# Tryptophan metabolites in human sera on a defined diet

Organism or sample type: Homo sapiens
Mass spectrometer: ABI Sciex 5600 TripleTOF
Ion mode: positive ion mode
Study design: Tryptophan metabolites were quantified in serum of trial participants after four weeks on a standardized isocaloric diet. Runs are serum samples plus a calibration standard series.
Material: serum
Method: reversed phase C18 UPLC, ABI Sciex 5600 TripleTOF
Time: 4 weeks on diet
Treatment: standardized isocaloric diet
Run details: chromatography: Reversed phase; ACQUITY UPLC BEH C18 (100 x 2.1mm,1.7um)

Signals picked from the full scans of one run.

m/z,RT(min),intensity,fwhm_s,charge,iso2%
407.826,13.46,6.0e2,9,-,-
473.876,13.46,5.6e2,14,-,-
384.369,13.46,5.4e2,71,-,-
465.361,13.46,5.3e2,14,2,-
252.260,13.46,5.1e2,9,-,-
400.320,13.46,5.0e2,23,-,-
433.427,13.46,4.9e2,11,-,-
253.244,13.46,4.6e2,14,-,-
477.412,13.46,4.6e2,18,-,-
414.284,13.46,4.2e2,16,-,-
411.819,13.46,3.6e2,87,-,-
235.231,13.46,3.4e2,11,-,-
298.307,13.46,3.2e2,21,-,-
242.238,13.46,3.1e2,18,-,-
449.416,13.46,3.0e2,28,-,-
299.296,13.46,3.0e2,16,-,-
310.270,13.46,2.8e2,25,-,-
385.357,13.46,2.5e2,28,-,-
395.377,13.46,2.4e2,23,-,-
364.328,13.46,2.1e2,37,-,-
404.835,13.46,1.9e2,23,-,-
145.136,13.46,1.6e2,64,-,-
240.223,13.46,1.5e2,32,-,-
241.278,13.46,1.2e2,14,-,-
67.033,13.49,7.9e2,62,-,-
377.300,13.49,4.6e2,12,-,-
281.204,13.49,4.0e2,21,-,-
329.277,13.49,2.5e2,23,-,-
276.262,13.49,2.4e2,48,-,-
378.305,13.49,2.2e2,21,-,-
217.216,13.49,2.1e2,21,-,-
358.345,13.49,1.6e2,16,-,-
90.514,13.49,1.4e2,18,-,-
143.972,13.49,9.1e1,18,-,-
464.368,13.53,8.1e2,7,-,-
447.399,13.53,7.2e2,28,-,-
367.251,13.53,7.0e2,9,-,-
415.327,13.53,6.6e2,14,-,-
373.317,13.53,5.3e2,16,-,-
273.141,13.53,5.2e2,9,-,-
371.360,13.53,5.0e2,12,-,-
394.307,13.53,4.3e2,11,-,-
211.133,13.53,2.7e2,18,-,-
279.221,13.53,2.7e2,21,-,-
401.344,13.53,2.6e2,39,-,-
184.188,13.53,2.6e2,28,-,-
189.183,13.53,2.5e2,21,-,-
371.209,13.53,2.3e2,37,-,-
156.153,13.53,1.8e2,34,-,-
137.145,13.53,1.6e2,28,-,-
229.168,13.57,5.6e2,12,-,-
266.669,13.57,5.0e2,14,-,-
55.045,13.57,4.7e2,53,-,-
52.021,13.57,4.5e2,60,-,-
53.016,13.57,4.4e2,55,-,-
241.202,13.57,2.5e2,21,-,-
289.284,13.57,2.1e2,21,-,-
457.393,13.61,8.8e2,12,-,-
365.328,13.61,5.3e2,18,-,-
390.340,13.61,5.1e2,18,-,-
441.349,13.61,5.0e2,51,-,-
491.437,13.61,4.1e2,23,-,-
430.428,13.61,4.0e2,37,-,-
351.258,13.61,3.1e2,18,-,-
367.341,13.61,3.1e2,39,-,-
323.257,13.61,2.2e2,34,-,-
477.372,13.61,2.0e2,18,-,-
359.333,13.61,1.6e2,23,-,-
189.168,13.61,1.3e2,51,-,-
472.369,13.65,9.0e2,14,2,-
494.887,13.65,5.2e2,9,-,-
339.252,13.65,5.1e2,7,-,-
223.192,13.65,4.0e2,16,-,-
340.324,13.65,3.3e2,9,-,-
469.891,13.65,3.2e2,9,-,-
365.235,13.65,3.1e2,16,-,-
253.208,13.65,1.5e2,16,-,-
270.309,13.65,1.2e2,14,-,-
123.091,13.65,9.2e1,23,-,-
53.847,13.65,7.0e1,23,-,-
450.353,13.69,8.3e2,11,2,-
291.679,13.69,8.2e2,7,-,-
214.203,13.69,7.0e2,9,-,-
324.325,13.69,5.6e2,16,-,-
461.377,13.69,4.6e2,11,-,-
425.309,13.69,4.3e2,16,-,-
340.360,13.69,3.9e2,11,-,-
192.168,13.69,3.6e2,7,-,-
368.230,13.69,3.5e2,37,-,-
149.146,13.69,3.2e2,18,-,-
429.335,13.69,2.9e2,9,-,-
179.198,13.69,2.8e2,25,-,-
301.173,13.69,2.3e2,23,-,-
135.129,13.69,2.2e2,80,-,-
475.344,13.69,1.5e2,16,-,-
363.294,13.69,1.3e2,23,-,-
97.109,13.69,1.2e2,14,-,-
93.077,13.69,1.2e2,18,-,-
165.143,13.69,9.9e1,14,-,-
163.164,13.72,8.5e2,11,-,-
